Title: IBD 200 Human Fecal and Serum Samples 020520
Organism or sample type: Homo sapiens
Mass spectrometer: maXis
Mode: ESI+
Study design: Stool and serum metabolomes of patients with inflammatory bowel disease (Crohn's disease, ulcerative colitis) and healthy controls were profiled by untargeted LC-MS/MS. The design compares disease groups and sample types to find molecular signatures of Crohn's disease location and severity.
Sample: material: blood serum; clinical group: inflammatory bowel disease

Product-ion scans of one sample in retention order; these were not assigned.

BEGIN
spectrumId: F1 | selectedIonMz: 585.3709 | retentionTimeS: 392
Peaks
585.3708/100; 191.1272/11; 133.0887/11; 582.3702/7; 115.1124/6
583.3697/5; 558.0075/5
END

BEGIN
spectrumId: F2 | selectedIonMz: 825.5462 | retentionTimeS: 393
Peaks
825.5524/100; 184.0746/14; 104.1049/8; 502.3327/8; 478.3254/5
791.0004/5
END

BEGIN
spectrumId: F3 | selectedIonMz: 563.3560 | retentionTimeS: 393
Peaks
563.3579/100; 475.2151/14; 478.3292/8; 83.0870/7; 460.2582/6
526.3196/6; 457.2085/5; 133.0897/5; 181.0571/5; 560.3430/5
END

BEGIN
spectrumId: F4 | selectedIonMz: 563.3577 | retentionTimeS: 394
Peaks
563.3571/100; 475.2191/7; 104.1106/6; 476.2325/6; 159.1388/6
184.0720/5; 249.1553/5; 80.9504/5; 521.2520/5; 561.3476/4
560.3879/4; 561.3021/4; 380.1808/4; 454.7481/4
END

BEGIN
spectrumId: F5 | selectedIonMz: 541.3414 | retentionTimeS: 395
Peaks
485.2661/100; 104.1086/55; 541.3452/41; 486.2707/21; 511.7932/8
504.3460/5; 512.2947/5; 184.0722/4; 339.2872/4; 146.9855/4
105.1120/3; 86.0989/3; 484.2564/2
END

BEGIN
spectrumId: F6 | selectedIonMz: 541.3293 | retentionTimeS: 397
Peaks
485.2679/100; 104.1091/52; 486.2710/15; 504.3494/7; 86.0988/5
105.1132/5; 511.7994/4; 339.2914/3; 146.9845/3; 512.2972/3
505.3476/3
END

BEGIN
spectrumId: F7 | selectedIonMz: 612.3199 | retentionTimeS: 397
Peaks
184.0762/100; 485.2687/39; 104.1082/22; 544.3442/17; 486.2703/17
610.3801/7; 545.3492/7; 105.1116/5; 275.1671/4; 501.2700/4
146.9822/4; 339.2948/4; 125.0064/4
END

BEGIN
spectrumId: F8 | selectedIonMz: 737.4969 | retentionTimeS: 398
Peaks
737.5045/100; 184.0758/92; 104.1090/7; 485.2611/6; 734.5679/5
599.5002/5; 135.0899/5; 196.8445/4; 735.5817/4; 558.1263/4
END

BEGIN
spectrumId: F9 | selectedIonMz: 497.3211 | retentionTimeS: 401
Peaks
497.3220/100; 184.0750/51; 104.1084/21; 494.3146/15; 313.2716/5
145.1231/5; 425.1615/4; 294.9839/4; 90.0679/4; 133.0868/4
323.1017/4; 495.3289/4
END

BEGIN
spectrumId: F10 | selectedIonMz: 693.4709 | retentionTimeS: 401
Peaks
693.4722/100; 184.0800/24; 185.0754/12; 104.1126/6; 476.1924/6
670.2017/6; 658.4210/6
END

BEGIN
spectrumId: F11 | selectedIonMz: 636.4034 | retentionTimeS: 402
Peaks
636.4046/100; 184.0731/10; 103.0772/8; 89.0607/7; 104.1074/6
461.2423/5; 131.1120/4
END

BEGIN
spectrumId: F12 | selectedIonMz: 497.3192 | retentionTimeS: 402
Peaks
497.3203/100; 184.0751/43; 104.1071/17; 494.3109/7; 188.1278/6
495.3121/6; 133.0871/6; 135.0095/5; 342.0362/5
END
